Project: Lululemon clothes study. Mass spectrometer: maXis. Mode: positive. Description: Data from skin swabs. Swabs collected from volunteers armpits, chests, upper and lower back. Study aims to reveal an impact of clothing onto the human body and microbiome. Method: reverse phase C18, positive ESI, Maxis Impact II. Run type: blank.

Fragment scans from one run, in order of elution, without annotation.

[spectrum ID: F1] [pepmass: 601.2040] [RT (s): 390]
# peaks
	601.204[100]
	582.428[7]
	581.400[5]
	479.165[11]
	415.243[4]
	382.102[5]
	381.092[6]
	265.169[6]
	233.120[4]
	233.078[17]
	170.099[4]
	133.088[4]
	129.095[4]
	111.101[4]
END

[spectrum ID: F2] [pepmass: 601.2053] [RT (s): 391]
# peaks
	601.206[100]
	599.359[8]
	583.356[9]
	479.164[15]
	411.270[8]
	381.096[13]
	341.275[6]
	335.023[6]
	282.176[6]
	235.030[6]
	233.078[12]
	227.123[6]
	207.133[6]
	133.085[11]
END

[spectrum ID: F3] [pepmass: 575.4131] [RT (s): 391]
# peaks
	575.413[100]
	573.336[9]
	572.818[8]
	572.451[9]
	537.347[7]
	280.253[9]
	227.134[11]
	196.078[7]
	183.099[7]
	175.091[8]
	167.102[8]
	163.072[15]
	111.119[7]
	99.045[7]
END

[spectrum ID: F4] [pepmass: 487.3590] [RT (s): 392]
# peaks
	487.362[100]
	485.346[12]
	471.322[8]
	350.292[7]
	347.116[7]
	313.233[7]
	280.193[8]
	248.141[7]
	227.108[7]
	217.198[7]
	199.133[7]
	147.081[7]
	133.101[7]
	125.050[7]
END

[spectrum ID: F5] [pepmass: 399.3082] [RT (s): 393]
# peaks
	399.308[100]
	361.312[15]
	358.177[16]
	339.756[16]
	289.171[14]
	271.244[18]
	255.236[17]
	252.115[16]
	249.063[17]
	243.137[15]
	185.128[20]
	125.100[17]
	107.087[16]
	83.049[14]
END

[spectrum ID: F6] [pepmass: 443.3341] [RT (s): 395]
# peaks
	443.335[100]
	441.314[9]
	438.248[5]
	437.223[7]
	427.356[6]
	360.189[5]
	341.245[5]
	331.167[5]
	265.152[6]
	187.068[5]
	158.108[5]
	157.103[6]
	127.150[7]
	93.073[5]
END

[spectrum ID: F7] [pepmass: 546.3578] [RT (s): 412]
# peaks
	546.361[100]
	543.289[47]
	494.413[54]
	429.268[63]
	352.131[42]
	349.223[44]
	329.339[50]
	299.255[43]
	275.191[57]
	235.183[42]
	201.160[46]
	189.113[47]
	152.113[50]
	147.079[44]
END

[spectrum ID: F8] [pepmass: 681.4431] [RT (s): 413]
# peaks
	681.435[100]
	679.458[31]
	679.420[36]
	678.483[33]
	678.411[32]
	549.875[19]
	493.346[37]
	424.332[21]
	409.210[28]
	316.171[18]
	227.124[26]
	189.112[28]
	184.073[40]
	97.101[19]
END

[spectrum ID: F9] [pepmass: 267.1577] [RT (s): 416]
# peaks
	267.156[100]
	249.145[13]
	246.822[12]
	223.131[11]
	169.119[13]
	163.158[15]
	99.045[20]
	95.084[22]
END

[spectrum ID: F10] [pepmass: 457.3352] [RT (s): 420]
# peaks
	455.371[59]
	455.239[47]
	411.343[47]
	409.325[52]
	341.249[48]
	317.258[48]
	284.872[52]
	228.162[50]
	209.150[55]
	171.137[47]
	135.077[45]
	135.041[100]
	125.125[47]
	121.097[47]
END

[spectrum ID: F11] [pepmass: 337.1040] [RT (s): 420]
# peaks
	337.106[100]
	335.245[21]
	321.272[15]
	274.191[21]
	263.074[15]
	246.071[5]
	233.156[25]
	197.130[20]
	173.899[17]
	171.979[15]
	163.077[26]
	138.126[22]
	121.097[24]
END

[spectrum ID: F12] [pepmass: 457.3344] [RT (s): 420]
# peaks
	440.344[80]
	411.328[86]
	393.317[74]
	305.282[82]
	301.232[78]
	287.269[78]
	213.173[76]
	207.125[80]
	205.195[69]
	177.078[73]
	163.148[73]
	155.063[71]
	135.119[73]
	95.047[100]
END

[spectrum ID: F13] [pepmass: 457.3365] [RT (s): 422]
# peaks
	455.349[98]
	437.333[79]
	341.213[100]
	293.290[93]
	279.157[74]
	258.189[88]
	245.117[81]
	237.215[70]
	228.136[81]
	211.136[70]
	192.064[77]
	152.129[72]
	125.097[72]
	111.084[84]
END

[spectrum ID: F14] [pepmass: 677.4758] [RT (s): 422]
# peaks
	677.479[100]
	675.479[32]
	675.431[29]
	675.265[17]
	670.383[19]
	663.446[24]
	521.399[17]
	341.231[16]
	316.125[19]
	245.137[18]
	223.146[18]
	191.102[21]
	187.112[20]
	175.096[16]
END

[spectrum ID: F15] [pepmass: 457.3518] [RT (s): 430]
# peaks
	457.349[100]
	455.346[30]
	442.346[32]
	377.658[28]
	307.269[23]
	253.122[23]
	245.198[23]
	233.193[23]
	229.084[25]
	201.079[22]
	175.115[23]
	161.127[25]
	143.145[25]
	109.105[24]
END

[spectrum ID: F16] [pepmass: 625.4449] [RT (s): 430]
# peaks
	625.447[100]
	623.390[48]
	607.440[26]
	534.365[29]
	471.305[31]
	439.322[66]
	437.338[41]
	420.333[32]
	333.171[26]
	283.201[26]
	185.141[26]
	183.102[26]
	133.089[36]
	109.101[49]
END

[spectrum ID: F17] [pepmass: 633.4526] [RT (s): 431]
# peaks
	633.455[100]
	631.412[9]
	630.512[8]
	612.423[11]
	442.344[8]
	363.349[8]
	358.242[8]
	343.102[8]
	319.188[10]
	317.174[8]
	279.101[9]
	263.062[8]
	233.190[8]
	183.133[8]
END

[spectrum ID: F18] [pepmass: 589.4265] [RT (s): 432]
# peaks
	589.426[76]
	455.239[13]
	435.268[13]
	412.365[25]
	411.361[100]
	333.199[9]
	309.173[10]
	286.083[11]
	273.038[10]
	241.104[10]
	228.132[9]
	215.151[10]
	177.095[10]
	97.097[10]
END

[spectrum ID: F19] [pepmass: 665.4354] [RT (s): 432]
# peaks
	665.434[100]
	663.430[40]
	663.371[24]
	649.397[22]
	507.369[29]
	407.304[26]
	338.161[23]
	337.106[32]
	309.163[24]
	300.906[22]
	239.160[22]
	189.116[30]
	183.113[24]
	175.114[30]
END

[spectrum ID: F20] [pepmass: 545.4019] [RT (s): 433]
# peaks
	545.400[100]
	543.363[10]
	543.327[11]
	526.799[8]
	524.416[8]
	491.362[12]
	484.263[8]
	383.298[8]
	333.203[7]
	318.689[8]
	291.134[9]
	161.107[9]
	152.069[7]
	133.069[7]
END

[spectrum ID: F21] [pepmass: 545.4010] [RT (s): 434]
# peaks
	545.402[100]
	443.240[8]
	384.291[9]
	383.293[21]
	328.202[9]
	305.233[9]
	297.231[8]
	221.080[9]
	157.105[9]
	151.101[9]
	150.138[10]
	133.096[8]
	125.096[8]
	109.066[11]
END

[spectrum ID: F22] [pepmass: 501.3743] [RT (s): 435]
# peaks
	501.375[100]
	499.594[9]
	499.373[25]
	483.377[12]
	355.286[8]
	291.192[9]
	229.120[8]
	227.093[8]
	225.122[8]
	207.101[7]
	155.011[7]
	137.094[9]
	110.108[8]
	107.041[8]
END

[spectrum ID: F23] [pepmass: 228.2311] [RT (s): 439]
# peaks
	228.232[100]
	213.146[18]
	210.974[15]
	210.928[17]
	209.151[20]
	201.107[16]
	191.151[24]
	187.101[13]
	175.146[12]
	171.972[15]
	134.960[9]
	127.103[21]
	123.076[22]
	100.953[16]
END

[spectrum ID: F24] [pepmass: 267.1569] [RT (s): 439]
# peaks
	267.158[100]
	228.241[14]
	228.085[14]
	203.115[15]
	194.009[23]
	186.997[15]
	157.121[12]
END

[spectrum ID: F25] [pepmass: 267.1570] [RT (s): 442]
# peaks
	267.155[100]
	249.146[21]
	209.121[29]
	205.123[25]
END

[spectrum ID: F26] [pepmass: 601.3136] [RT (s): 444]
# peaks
	601.310[100]
	599.407[5]
	545.246[11]
	527.232[9]
	500.145[5]
	499.179[5]
	471.178[5]
	457.293[5]
	446.191[5]
	443.178[7]
	381.307[5]
	315.097[21]
	227.170[5]
	213.026[6]
END

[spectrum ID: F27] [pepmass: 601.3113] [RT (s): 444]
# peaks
	601.312[100]
	599.423[4]
	545.253[10]
	527.236[6]
	499.240[8]
	471.177[7]
	443.170[4]
	427.352[4]
	366.170[4]
	316.100[5]
	315.097[14]
	259.038[5]
	184.105[4]
	139.153[4]
END

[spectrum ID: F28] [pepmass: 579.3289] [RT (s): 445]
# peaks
	579.330[45]
	505.259[35]
	449.191[49]
	337.108[16]
	319.056[23]
	263.165[15]
	262.994[100]
	244.982[24]
	234.999[35]
	219.008[17]
	216.990[17]
	207.006[15]
	180.988[17]
	162.980[18]
END

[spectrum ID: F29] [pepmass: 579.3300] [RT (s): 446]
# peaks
	579.331[100]
	576.363[23]
	524.275[25]
	523.263[27]
	505.257[35]
	449.193[48]
	349.176[35]
	319.061[39]
	293.115[38]
	262.995[97]
	234.997[69]
	216.987[30]
	180.991[81]
	170.986[29]
END

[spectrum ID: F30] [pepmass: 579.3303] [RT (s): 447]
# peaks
	577.408[57]
	523.262[27]
	505.245[33]
	449.199[41]
	349.173[37]
	319.060[45]
	263.999[24]
	262.995[100]
	237.049[24]
	236.008[27]
	234.996[40]
	216.989[40]
	180.985[48]
	170.983[32]
END

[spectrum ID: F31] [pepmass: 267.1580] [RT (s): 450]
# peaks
	267.158[100]
	251.177[18]
	237.003[25]
	167.143[24]
	111.061[22]
	109.047[31]
	95.084[26]
END

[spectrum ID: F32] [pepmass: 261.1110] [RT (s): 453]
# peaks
	261.111[100]
	219.118[16]
	175.093[13]
	167.071[32]
	167.043[22]
END

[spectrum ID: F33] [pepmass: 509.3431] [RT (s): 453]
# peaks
	509.343[100]
	507.353[25]
	495.157[18]
	491.389[19]
	463.345[19]
	453.332[19]
	313.272[18]
	309.184[17]
	259.117[17]
	211.084[17]
	159.114[18]
	111.117[22]
	97.063[18]
	95.053[18]
END

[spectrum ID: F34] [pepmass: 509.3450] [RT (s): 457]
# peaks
	509.348[100]
	507.424[13]
	507.340[17]
	506.372[11]
	460.277[13]
	407.293[11]
	355.282[13]
	315.244[11]
	313.291[11]
	227.126[12]
	199.104[12]
	197.079[21]
	185.077[14]
	133.087[13]
END

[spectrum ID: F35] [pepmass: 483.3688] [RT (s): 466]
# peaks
	483.370[100]
	481.350[13]
	481.309[12]
	405.382[14]
	235.155[14]
	227.129[17]
	217.139[17]
	193.122[11]
	191.101[11]
	189.112[27]
	127.073[10]
	125.093[14]
	97.102[14]
	95.084[21]
END

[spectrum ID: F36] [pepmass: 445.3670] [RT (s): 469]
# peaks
	445.368[100]
	427.357[52]
	409.357[31]
	401.087[26]
	351.300[26]
	316.230[28]
	260.220[27]
	217.191[28]
	177.128[31]
	163.145[31]
	131.078[31]
	125.094[31]
	117.088[28]
	85.100[32]
END

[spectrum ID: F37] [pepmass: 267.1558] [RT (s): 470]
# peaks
	267.297[15]
	267.159[100]
	267.126[31]
	266.146[23]
END

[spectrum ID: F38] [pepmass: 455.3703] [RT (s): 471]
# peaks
	455.368[100]
	395.334[33]
	314.297[24]
	257.194[24]
	217.162[32]
	215.147[43]
	187.151[28]
	169.101[26]
	159.064[22]
	157.088[24]
	145.089[23]
	137.132[21]
	109.090[24]
	97.101[23]
END

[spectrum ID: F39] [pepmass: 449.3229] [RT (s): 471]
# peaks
	449.323[100]
	447.307[10]
	432.374[7]
	384.340[6]
	342.291[8]
	338.276[6]
	319.067[11]
	277.188[7]
	239.090[9]
	226.224[9]
	221.187[8]
	187.148[7]
	147.123[8]
	85.100[10]
END

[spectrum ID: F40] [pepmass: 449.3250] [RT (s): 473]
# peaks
	449.325[100]
	413.373[12]
	413.333[12]
	389.299[15]
	383.357[12]
	358.360[13]
	308.296[12]
	190.153[19]
	177.123[17]
	165.134[16]
	151.069[16]
	137.087[14]
	125.059[17]
	95.049[13]
END

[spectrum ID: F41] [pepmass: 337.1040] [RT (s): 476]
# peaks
	337.101[100]
	335.297[26]
	335.144[19]
	297.310[21]
	255.157[24]
	241.203[29]
	213.160[20]
	199.067[25]
	160.983[36]
	160.112[23]
	158.986[41]
	156.966[21]
	125.094[29]
	111.075[19]
END

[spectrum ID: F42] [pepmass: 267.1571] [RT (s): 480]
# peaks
	267.154[100]
	249.218[8]
	249.092[10]
	240.033[12]
	225.242[20]
	155.108[20]
	149.132[12]
	123.078[23]
END

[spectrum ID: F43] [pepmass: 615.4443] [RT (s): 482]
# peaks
	613.430[17]
	599.451[28]
	598.440[22]
	427.348[30]
	426.343[35]
	425.342[100]
	245.140[17]
	227.079[17]
	199.090[17]
	192.149[19]
	191.074[19]
	176.139[19]
	137.132[17]
	99.065[16]
END

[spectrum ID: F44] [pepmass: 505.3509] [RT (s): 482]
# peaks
	505.352[100]
	503.317[5]
	469.324[5]
	413.110[4]
	317.277[4]
	269.994[5]
	251.140[4]
	249.102[5]
	194.128[4]
	183.099[4]
	161.097[4]
	153.086[5]
	151.101[6]
	136.103[4]
END

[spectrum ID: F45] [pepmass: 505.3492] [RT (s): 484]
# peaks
	505.350[100]
	503.295[6]
	502.430[9]
	473.131[5]
	468.374[5]
	349.182[5]
	230.146[5]
	219.095[5]
	207.096[6]
	203.174[5]
	194.125[5]
	187.147[5]
	177.126[8]
	163.146[5]
END

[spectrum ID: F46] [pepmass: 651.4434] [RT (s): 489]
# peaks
	651.443[100]
	649.448[40]
	530.781[17]
	463.328[16]
	461.320[23]
	449.316[20]
	396.227[16]
	395.201[20]
	355.281[17]
	279.164[16]
	257.114[16]
	237.126[19]
	151.116[20]
	93.072[16]
END

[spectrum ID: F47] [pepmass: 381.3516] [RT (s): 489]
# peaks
	381.353[100]
	336.075[29]
	241.196[32]
	221.158[28]
	199.145[29]
	187.147[29]
	173.154[25]
	173.125[28]
	166.166[26]
	165.164[29]
	159.115[46]
	145.101[25]
	134.107[27]
	121.100[27]
END

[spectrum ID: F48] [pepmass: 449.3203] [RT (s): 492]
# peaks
	449.323[100]
	447.314[17]
	434.380[17]
	430.338[16]
	425.288[16]
	414.154[19]
	411.337[16]
	403.356[15]
	401.335[16]
	352.177[16]
	207.101[17]
	179.106[14]
	112.049[23]
	105.070[17]
END

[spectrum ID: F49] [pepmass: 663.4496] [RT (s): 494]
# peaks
	663.447[100]
	661.466[19]
	505.349[13]
	503.334[11]
	410.229[11]
	407.202[26]
	387.233[12]
	364.200[10]
	346.208[10]
	251.136[13]
	233.178[14]
	227.123[11]
	227.084[14]
	210.075[10]
END

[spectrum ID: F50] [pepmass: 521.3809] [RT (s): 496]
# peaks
	521.380[100]
	519.365[39]
	518.257[9]
	463.316[9]
	405.162[10]
	329.102[10]
	313.271[9]
	306.278[9]
	298.346[11]
	243.163[9]
	209.113[9]
	207.099[10]
	175.120[13]
	105.074[9]
END

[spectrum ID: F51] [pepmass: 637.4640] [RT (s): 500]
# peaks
	637.467[100]
	635.455[13]
	635.400[18]
	634.484[10]
	477.364[21]
	455.369[11]
	385.215[10]
	364.204[10]
	255.221[10]
	247.144[11]
	232.115[11]
	175.159[11]
	115.114[10]
	107.085[11]
END

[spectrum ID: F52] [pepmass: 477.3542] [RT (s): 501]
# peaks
	477.356[100]
	475.291[14]
	470.800[10]
	459.384[8]
	459.261[8]
	443.362[8]
	439.379[8]
	414.374[10]
	371.330[9]
	348.201[8]
	210.110[12]
	193.083[7]
	155.147[8]
	151.084[11]
END

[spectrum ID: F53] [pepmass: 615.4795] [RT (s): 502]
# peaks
	598.479[59]
	455.378[100]
	427.353[56]
	410.350[48]
	409.337[70]
	327.251[51]
	317.174[54]
	297.167[48]
	285.210[59]
	150.114[49]
	137.066[51]
	126.101[52]
	111.111[48]
	95.082[59]
END

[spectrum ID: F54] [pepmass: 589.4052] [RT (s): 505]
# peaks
	589.404[100]
	587.415[9]
	587.395[12]
	586.481[9]
	499.391[9]
	403.219[9]
	335.179[13]
	317.205[14]
	313.273[10]
	303.165[9]
	299.263[11]
	263.166[10]
	233.106[13]
	203.136[11]
END

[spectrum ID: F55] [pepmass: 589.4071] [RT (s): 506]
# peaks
	589.408[100]
	587.543[12]
	587.395[14]
	574.048[10]
	333.162[11]
	331.105[8]
	313.270[9]
	291.172[11]
	255.169[8]
	234.127[10]
	233.129[9]
	189.163[8]
	165.087[11]
	145.100[8]
END

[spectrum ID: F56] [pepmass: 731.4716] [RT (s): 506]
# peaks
	731.479[100]
	550.435[24]
	387.241[22]
	333.178[25]
	329.263[25]
	311.299[23]
	277.150[32]
	274.096[24]
	211.147[25]
	177.117[31]
	175.134[22]
	163.107[25]
	151.076[22]
	95.086[23]
END

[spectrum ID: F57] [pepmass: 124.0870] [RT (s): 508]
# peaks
	124.086[100]
	106.994[10]
END

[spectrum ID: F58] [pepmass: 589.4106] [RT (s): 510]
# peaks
	589.403[100]
	587.540[33]
	587.501[22]
	587.430[31]
	587.391[46]
	333.164[39]
	318.203[20]
	271.179[29]
	261.156[20]
	239.136[20]
	237.162[22]
	233.113[24]
	196.139[21]
	192.097[20]
END

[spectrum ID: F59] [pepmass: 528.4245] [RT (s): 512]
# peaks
	528.427[23]
	512.401[19]
	511.400[100]
	494.394[25]
	493.384[65]
	489.506[19]
	427.295[17]
	353.089[18]
	210.123[17]
	209.116[28]
	167.109[21]
	165.126[25]
	99.039[19]
	81.072[17]
END

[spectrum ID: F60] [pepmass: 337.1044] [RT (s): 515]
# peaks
	337.100[100]
	335.304[26]
	335.182[18]
	323.164[23]
	291.165[17]
	276.167[21]
	259.110[22]
	248.200[17]
	239.170[23]
	179.111[22]
END

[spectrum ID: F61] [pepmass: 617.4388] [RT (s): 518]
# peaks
	617.437[100]
	615.424[19]
	615.082[16]
	459.189[16]
	429.286[18]
	413.373[31]
	412.380[33]
	411.356[54]
	395.360[29]
	359.196[15]
	335.900[16]
	333.177[15]
	181.097[16]
	115.080[15]
END

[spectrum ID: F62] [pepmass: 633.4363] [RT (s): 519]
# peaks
	633.438[100]
	631.461[35]
	631.431[45]
	617.846[21]
	603.428[23]
	319.157[22]
	275.173[18]
	264.220[20]
	261.151[20]
	239.232[21]
	225.147[19]
	186.127[19]
	175.133[28]
	117.093[31]
END

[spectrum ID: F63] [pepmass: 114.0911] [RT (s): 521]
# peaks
	114.485[11]
	114.090[100]
END

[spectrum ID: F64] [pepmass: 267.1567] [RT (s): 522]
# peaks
	267.155[100]
	265.181[4]
	265.146[8]
	251.196[4]
	249.152[6]
	220.891[8]
END

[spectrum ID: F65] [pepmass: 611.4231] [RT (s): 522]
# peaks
	611.424[100]
	609.440[14]
	423.373[14]
	421.393[10]
	293.176[10]
	273.160[11]
	239.160[10]
	231.196[14]
	174.156[11]
	173.157[22]
	167.108[9]
	161.097[10]
	117.089[18]
	115.112[10]
END

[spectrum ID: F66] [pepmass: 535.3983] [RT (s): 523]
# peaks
	535.399[100]
	533.410[24]
	533.388[20]
	481.306[13]
	297.259[14]
	283.278[15]
	282.282[18]
	199.202[13]
	192.141[14]
	173.157[18]
	137.092[12]
	125.068[17]
	121.065[15]
	117.090[12]
END

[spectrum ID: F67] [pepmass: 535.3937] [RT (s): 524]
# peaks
	535.396[100]
	533.379[22]
	532.418[13]
	471.133[21]
	292.196[12]
	282.277[12]
	273.095[12]
	270.318[12]
	235.122[11]
	203.183[12]
	189.092[14]
	181.121[13]
	165.087[11]
	157.103[16]
END

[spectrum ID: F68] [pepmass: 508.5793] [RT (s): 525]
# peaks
	508.582[100]
	505.358[14]
	493.555[10]
	316.798[10]
	294.338[12]
	256.300[11]
	223.084[11]
	215.137[13]
	211.128[11]
	205.117[13]
	169.106[11]
	143.107[13]
	125.097[12]
	101.057[12]
END

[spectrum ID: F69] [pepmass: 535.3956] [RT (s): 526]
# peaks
	535.399[100]
	533.387[18]
	519.367[10]
	479.417[10]
	309.335[11]
	283.289[10]
	282.280[18]
	276.101[11]
	207.099[10]
	205.120[12]
	168.092[12]
	161.082[11]
	157.976[10]
	97.103[12]
END

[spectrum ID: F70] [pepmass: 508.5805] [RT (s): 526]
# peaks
	508.579[100]
	506.396[23]
	463.342[16]
	435.124[19]
	309.300[15]
	308.310[14]
	271.337[19]
	267.167[16]
	216.184[14]
	212.130[15]
	211.121[13]
	113.059[13]
	105.064[15]
	99.053[20]
END

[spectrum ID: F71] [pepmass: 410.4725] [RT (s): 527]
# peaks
	410.472[100]
	395.369[17]
	391.222[17]
	353.317[17]
	351.194[16]
	349.189[24]
	328.083[16]
	274.274[17]
	270.324[16]
	182.106[17]
	169.121[17]
	159.999[19]
	159.096[21]
	157.101[16]
END

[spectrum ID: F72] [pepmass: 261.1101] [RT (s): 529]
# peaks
	227.171[52]
	224.176[97]
	209.150[58]
	205.103[76]
	203.151[100]
	201.107[79]
	125.996[33]
	124.085[73]
END

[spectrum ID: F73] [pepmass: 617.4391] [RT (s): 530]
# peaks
	617.441[100]
	615.456[7]
	615.445[7]
	615.420[12]
	411.353[11]
	333.171[11]
	331.165[8]
	315.156[12]
	297.259[7]
	189.112[10]
	175.130[12]
	173.151[11]
	116.041[9]
	115.112[7]
END

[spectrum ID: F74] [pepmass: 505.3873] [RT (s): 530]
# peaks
	505.386[100]
	503.367[13]
	503.296[13]
	501.961[7]
	500.178[9]
	491.424[7]
	392.144[14]
	389.188[15]
	377.808[6]
	268.138[13]
	259.957[14]
	243.215[15]
	222.783[18]
	173.094[5]
END

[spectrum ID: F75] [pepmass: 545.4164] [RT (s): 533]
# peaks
	545.417[100]
	543.424[21]
	528.489[15]
	477.021[20]
	447.296[18]
	389.244[12]
	338.097[15]
	313.161[15]
	289.178[14]
	263.156[15]
	263.133[14]
	262.151[59]
	261.145[64]
	239.149[17]
END

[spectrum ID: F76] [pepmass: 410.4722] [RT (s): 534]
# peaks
	410.472[100]
	394.400[8]
	368.232[10]
	351.337[12]
	340.364[8]
	324.749[8]
	271.872[13]
	229.157[10]
	212.124[9]
	186.130[10]
	181.092[8]
	164.150[10]
	156.141[12]
	115.112[12]
END

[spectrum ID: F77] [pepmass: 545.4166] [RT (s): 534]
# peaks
	545.419[100]
	543.534[15]
	543.390[16]
	459.253[17]
	433.277[15]
	291.197[17]
	289.180[28]
	265.140[15]
	262.140[20]
	261.149[57]
	257.188[15]
	239.216[18]
	235.202[17]
	81.033[25]
END

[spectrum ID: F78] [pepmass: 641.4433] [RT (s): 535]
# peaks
	641.440[71]
	639.489[63]
	505.444[59]
	505.338[61]
	402.346[59]
	359.181[59]
	274.186[63]
	185.131[61]
	173.157[82]
	139.076[71]
	117.094[100]
	116.112[57]
	115.104[63]
	101.073[65]
END

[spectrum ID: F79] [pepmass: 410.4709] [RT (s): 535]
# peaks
	410.472[100]
	408.371[8]
	395.246[7]
	285.296[8]
	257.047[4]
	245.856[6]
	213.161[16]
	211.171[14]
	149.127[10]
	140.152[10]
	95.086[9]
END

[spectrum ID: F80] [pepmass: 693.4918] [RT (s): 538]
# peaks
	693.493[100]
	691.585[31]
	691.492[55]
	691.479[35]
	690.524[31]
	483.344[30]
	413.389[28]
	393.229[31]
	377.178[27]
	233.176[56]
	175.129[41]
	171.119[27]
	117.092[63]
	115.078[28]
END

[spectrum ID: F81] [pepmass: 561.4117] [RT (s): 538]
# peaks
	561.411[100]
	483.361[8]
	393.241[9]
	289.099[8]
	285.215[8]
	279.167[10]
	275.119[10]
	262.194[8]
	233.189[8]
	233.116[8]
	177.094[9]
	175.133[10]
	167.102[9]
	159.114[8]
END

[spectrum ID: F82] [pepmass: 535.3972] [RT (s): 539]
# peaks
	535.394[100]
	532.400[15]
	520.325[17]
	429.359[18]
	371.099[13]
	283.278[16]
	282.306[16]
	282.278[66]
	254.248[14]
	253.144[16]
	249.145[13]
	223.137[17]
	153.051[13]
	117.094[15]
END

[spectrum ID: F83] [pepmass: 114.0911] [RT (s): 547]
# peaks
	114.092[100]
	114.033[27]
	113.776[22]
END

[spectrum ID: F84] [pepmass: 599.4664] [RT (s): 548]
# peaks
	413.366[5]
	412.364[37]
	411.363[100]
	317.171[9]
END

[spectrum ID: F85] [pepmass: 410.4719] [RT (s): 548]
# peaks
	410.468[100]
	395.273[9]
	394.398[8]
	393.837[9]
	393.426[11]
	393.228[10]
	392.340[7]
	386.117[7]
	339.305[8]
	284.186[13]
	257.046[9]
	214.249[8]
	210.156[7]
	115.114[9]
END

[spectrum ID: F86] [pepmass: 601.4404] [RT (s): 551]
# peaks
	601.438[100]
	599.432[35]
	594.729[23]
	411.360[62]
	411.325[20]
	320.184[20]
	319.195[31]
	317.171[84]
	301.134[22]
	265.113[24]
	183.101[23]
	141.160[20]
	97.105[32]
	81.033[20]
END

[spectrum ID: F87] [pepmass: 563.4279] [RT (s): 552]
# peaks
	563.429[100]
	561.409[12]
	561.353[15]
	548.566[13]
	547.508[17]
	537.480[13]
	508.351[13]
	332.222[12]
	323.152[12]
	309.320[14]
	299.301[13]
	265.174[14]
	233.116[14]
	189.102[13]
END

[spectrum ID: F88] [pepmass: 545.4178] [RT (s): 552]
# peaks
	545.416[100]
	543.085[14]
	542.427[16]
	487.308[14]
	264.163[19]
	264.125[19]
	263.162[41]
	243.174[21]
	241.200[20]
	235.130[19]
	234.113[20]
	233.113[41]
	175.132[30]
	162.899[18]
END

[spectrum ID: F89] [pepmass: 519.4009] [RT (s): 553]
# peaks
	519.403[100]
	517.466[52]
	423.117[46]
	357.344[50]
	353.107[44]
	349.198[65]
	298.368[61]
	298.344[48]
	270.307[74]
	268.298[70]
	263.892[54]
	263.206[54]
	251.173[48]
	175.119[43]
END

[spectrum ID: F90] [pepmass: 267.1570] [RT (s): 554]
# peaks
	267.155[100]
	251.221[8]
	250.152[15]
	209.135[15]
	123.078[10]
	112.079[18]
END

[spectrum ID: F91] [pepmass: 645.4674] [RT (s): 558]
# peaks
	645.473[100]
	643.457[40]
	642.120[25]
	561.365[30]
	493.346[31]
	473.404[27]
	333.165[32]
	308.211[29]
	247.125[32]
	233.180[31]
	233.080[25]
	175.178[24]
	157.088[27]
	101.067[29]
END
